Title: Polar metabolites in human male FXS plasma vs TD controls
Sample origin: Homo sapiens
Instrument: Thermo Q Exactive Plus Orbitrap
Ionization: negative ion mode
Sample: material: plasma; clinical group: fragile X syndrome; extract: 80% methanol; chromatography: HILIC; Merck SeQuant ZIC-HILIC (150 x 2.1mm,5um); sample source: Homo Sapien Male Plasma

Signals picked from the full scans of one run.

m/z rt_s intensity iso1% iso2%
255.133 389 1.6e5 - -
175.072 389 1.3e5 - -
195.905 389 8.8e4 - -
172.964 389 8.3e4 - -
291.036 389 8.0e4 - -
124.006 389 7.9e4 - -
127.039 389 7.6e4 - -
278.027 391 2.9e5 - -
370.869 391 2.8e5 24 20
557.061 391 1.9e5 26 6
94.992 391 1.2e5 - -
134.972 391 1.1e5 - -
140.985 391 6.6e4 - -
152.001 392 6.5e5 - -
122.975 392 3.6e5 - -
293.891 392 2.6e5 12 -
211.028 392 1.1e5 - -
234.921 392 3.2e5 - -
271.047 392 2.1e5 12 -
312.899 392 1.2e5 - -
75.007 393 6.7e5 - -
300.040 393 3.1e5 - -
194.939 393 2.9e5 - -
209.066 393 2.4e5 - -
144.065 393 1.8e5 - -
288.909 393 1.2e5 - -
103.998 393 1.2e5 - -
167.107 393 1.1e5 - -
253.117 393 8.8e4 - -
211.097 393 7.4e4 - -
234.928 393 7.1e4 - -
313.931 394 1.2e5 - -
216.033 395 4.1e5 - -
164.046 395 2.7e5 - -
108.055 395 2.6e5 - -
165.077 395 1.7e5 - -
255.100 395 1.4e5 - -
223.073 395 1.1e5 - -
100.984 395 9.7e4 - -
140.034 395 9.6e4 - -
170.081 395 8.8e4 - -
227.057 395 8.7e4 - -
165.066 395 8.0e4 - -
136.050 396 7.8e5 - -
150.066 396 6.9e5 - -
147.067 396 6.2e5 - -
108.019 396 5.7e5 - -
175.062 396 5.5e5 - -
82.040 396 5.2e5 - -
110.035 396 4.8e5 - -
162.066 396 4.6e5 - -
172.062 396 4.6e5 - -
120.065 396 4.6e5 - -
198.078 396 4.4e5 - -
144.056 396 4.1e5 16 48
202.073 396 4.0e5 - -
146.071 396 3.8e5 - -
160.051 396 3.5e5 - -
146.035 396 3.5e5 - -
213.089 396 3.0e5 - -
210.078 396 2.9e5 - -
119.024 396 2.9e5 - -
116.024 396 2.7e5 - -
97.039 396 2.6e5 - -
190.073 396 2.6e5 - -
135.055 396 2.6e5 - -
123.019 396 2.6e5 - -
158.046 396 2.6e5 - -
120.019 396 2.3e5 - -
166.061 396 2.2e5 - -
94.003 396 2.2e5 - -
76.003 396 2.1e5 - -
200.093 396 2.1e5 - -
161.082 396 2.1e5 - -
138.030 396 2.0e5 - -
174.066 396 2.0e5 - -
196.062 396 1.9e5 - -
152.045 396 1.9e5 - -
188.057 396 1.9e5 - -
164.082 396 1.9e5 - -
135.066 396 1.8e5 - -
200.057 396 1.7e5 - -
203.093 396 1.7e5 - -
156.056 396 1.6e5 - -
135.019 396 1.6e5 - -
204.088 396 1.6e5 - -
211.073 396 1.4e5 - -
94.991 396 1.2e5 - -
98.035 396 1.2e5 - -
182.046 396 1.1e5 - -
215.093 396 1.0e5 - -
115.050 396 1.0e5 - -
201.089 396 9.1e4 - -
172.051 396 8.6e4 - -
234.992 396 7.7e4 - -
290.088 396 7.4e4 - -
137.071 396 7.4e4 - -
485.134 396 6.9e4 - -
343.064 396 6.7e4 - -
133.051 398 7.7e5 - -
173.046 398 3.4e5 - -
212.094 398 1.9e5 - -
132.019 398 1.9e5 - -
119.060 398 1.7e5 - -
176.057 398 1.7e5 - -
199.073 398 1.4e5 - -
149.035 398 1.2e5 - -
246.099 398 9.3e4 - -
79.029 398 7.8e4 - -
78.973 398 6.6e4 - -
251.101 398 8.2e4 - -
220.083 399 8.2e4 - -
411.090 399 8.1e4 - -
217.108 401 1.4e5 - -
114.051 401 1.2e5 - -
394.136 401 1.1e5 - -
311.004 401 9.0e4 - -
288.021 401 4.3e5 - -
131.035 402 6.7e5 - -
180.059 402 3.0e5 - -
309.007 402 1.4e5 - -
172.965 402 9.1e4 - -
246.044 403 4.6e5 10 3
119.072 403 2.3e5 - -
137.986 403 1.1e5 - -
289.062 403 8.9e4 - -
407.902 403 8.2e4 - -
317.112 403 6.7e4 - -
93.033 405 6.8e5 - -
139.006 405 2.6e5 - -
413.999 405 2.4e5 - -
115.014 405 8.7e4 - -
212.023 405 8.1e4 - -
140.045 405 7.5e4 - -
280.026 405 6.8e4 - -
360.052 405 1.1e5 - -
202.048 406 4.0e5 - -
187.108 406 3.0e5 - -
391.155 406 2.4e5 27 -
163.039 406 2.3e5 - -
119.049 406 1.2e5 - -
199.062 406 1.1e5 - -
358.003 406 9.9e4 - -
167.045 406 7.1e4 - -
432.009 406 2.9e5 22 -
342.043 406 2.1e5 10 6
405.104 406 1.2e5 - -
186.086 408 6.3e5 - -
406.903 408 2.8e5 - -
108.038 408 2.6e5 - -
185.082 408 2.0e5 - -
166.017 408 1.9e5 - -
154.061 408 1.8e5 - -
205.072 408 1.3e5 - -
213.077 408 1.1e5 - -
188.093 408 9.3e4 - -
150.055 408 9.2e4 - -
389.143 408 8.7e4 - -
117.045 408 8.6e4 - -
107.049 408 7.7e4 - -
95.009 408 7.6e4 - -
170.046 408 7.1e4 - -
484.880 408 7.2e4 - -
165.039 409 5.8e5 - -
135.044 409 3.5e5 - -
150.022 409 2.1e5 - -
94.991 409 1.1e5 - -
242.041 409 1.1e5 - -
134.060 409 9.6e4 - -
137.023 409 8.6e4 - -
136.990 409 8.6e4 - -
371.134 409 8.5e4 - -
126.027 409 8.5e4 - -
447.164 409 7.3e4 - -
96.044 409 7.1e4 - -
177.040 411 5.9e5 - -
232.028 411 4.6e5 - -
94.976 411 1.6e5 - -
324.073 411 1.4e5 16 -
146.024 411 1.1e5 - -
155.946 412 6.5e5 13 -
156.943 412 3.8e5 - -
180.077 412 8.5e4 - -
267.066 412 7.5e4 - -
233.924 413 5.4e5 - -
174.961 413 2.2e5 - -
146.045 413 8.2e4 - -
170.996 415 8.1e5 - -
133.051 415 5.6e5 - -
199.073 415 9.8e4 - -
109.028 415 8.9e4 - -
141.066 415 8.7e4 - -
84.942 415 7.0e4 - -
94.003 416 2.9e5 - -
294.888 416 1.7e5 - -
99.044 416 9.0e4 - -
133.991 416 8.3e4 - -
175.953 416 6.6e4 - -
241.072 418 2.0e5 8 -
137.939 418 1.3e5 - -
